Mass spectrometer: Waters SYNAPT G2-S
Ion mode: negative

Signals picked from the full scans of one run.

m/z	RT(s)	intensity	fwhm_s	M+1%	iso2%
407.0344	189	1.2e5	17	-	-
317.1331	189	1.1e5	15	-	-
230.1033	189	8.7e4	11	-	-
433.0133	189	4.2e4	13	-	-
528.1548	192	3.4e5	11	-	-
266.0703	192	2.1e5	7	-	-
228.0867	192	1.9e5	9	-	-
229.0153	192	1.7e5	11	-	-
491.0437	192	9.5e4	13	-	-
152.8952	192	7.7e4	40	-	-
250.8459	192	5.5e4	25	-	-
310.9716	192	4.1e4	17	-	-
259.8306	192	3.0e4	15	-	-
180.9114	192	2.8e4	25	-	-
240.0367	194	2.9e5	6	-	-
216.0861	194	2.2e5	21	-	-
227.9955	194	2.0e5	11	-	-
230.8440	194	2.9e4	23	-	-
244.0806	196	2.5e5	8	-	-
232.1179	196	1.5e5	8	-	-
149.0251	196	1.4e5	12	-	-
241.0337	196	1.1e5	14	-	-
176.9846	198	4.4e5	8	-	-
197.0807	198	3.4e5	8	-	-
182.0574	198	1.8e5	8	-	-
258.9857	198	1.2e5	14	-	-
180.0418	198	7.3e4	8	-	-
466.8937	198	5.6e4	17	-	-
293.0293	198	5.6e4	18	-	-
122.0366	198	5.1e4	10	-	-
121.0287	198	3.6e4	10	-	-
396.9862	200	4.1e5	10	-	-
384.8993	200	1.2e5	12	-	-
220.0272	200	9.8e4	6	-	-
125.0238	200	8.6e4	8	-	-
285.0141	200	7.7e4	17	-	-
254.1031	200	6.1e4	8	-	-
366.0802	202	3.7e5	10	-	-
287.1235	202	2.2e5	21	-	-
652.1176	202	1.9e5	12	-	-
288.0183	202	1.9e5	17	-	-
308.0253	202	1.5e5	8	-	-
441.0455	202	1.4e5	12	-	-
263.0202	202	1.3e5	14	-	-
454.9563	202	9.7e4	8	-	-
306.0657	202	8.8e4	15	-	-
524.0586	202	6.4e4	8	-	-
194.9953	202	2.1e4	8	-	-
539.1084	204	4.9e5	8	-	-
509.1014	204	4.5e5	8	-	-
349.9985	204	3.5e5	6	-	-
310.0420	204	2.9e5	10	-	-
373.0358	204	2.3e5	13	-	-
274.0372	204	1.9e5	11	-	-
531.9476	204	1.8e5	19	-	-
637.0736	204	1.6e5	13	-	-
433.9812	204	1.6e5	13	-	-
246.0083	204	1.6e5	12	-	-
232.9670	204	1.6e5	13	-	-
176.0369	204	1.4e5	10	-	-
160.0396	204	1.2e5	21	-	-
301.1397	204	9.1e4	12	-	-
290.0317	204	8.0e4	10	-	-
174.0222	204	7.0e4	13	-	-
336.8596	204	6.9e4	15	-	-
187.0611	204	5.8e4	12	-	-
201.0767	204	4.8e4	11	-	-
384.7666	204	2.9e4	13	-	-
175.0077	206	4.1e5	12	-	-
245.0085	206	3.1e5	19	-	-
192.9632	206	2.4e5	8	-	-
500.0065	206	2.2e5	19	-	-
432.9743	206	1.1e5	13	-	-
116.9279	206	6.3e4	183	-	-
183.0297	206	4.1e4	11	-	-
153.0174	208	2.3e5	11	-	-
145.0501	208	1.4e5	9	-	-
398.8764	208	1.4e5	13	-	-
137.0238	208	1.2e5	13	-	-
348.0875	208	1.1e5	21	-	-
154.0148	208	1.0e5	11	-	-
268.9714	208	6.9e4	19	-	-
357.0794	208	5.2e4	19	-	-
317.0277	208	4.5e4	11	-	-
385.0780	210	4.5e5	17	-	-
532.9468	210	3.0e5	11	-	-
208.0634	210	2.6e5	9	-	-
108.0210	210	2.3e5	9	-	-
382.9138	210	2.0e5	15	-	-
517.9742	210	1.9e5	11	-	-
200.0922	210	8.8e4	13	-	-
250.9925	210	7.6e4	17	-	-
204.0300	210	7.6e4	13	-	-
395.0619	212	4.6e5	13	-	-
150.0552	212	1.4e5	9	-	-
189.0229	212	9.6e4	23	-	-
457.0233	212	8.9e4	15	-	-
223.0266	212	7.4e4	11	-	-
504.0244	212	4.1e4	15	-	-
321.0595	215	3.0e5	19	-	-
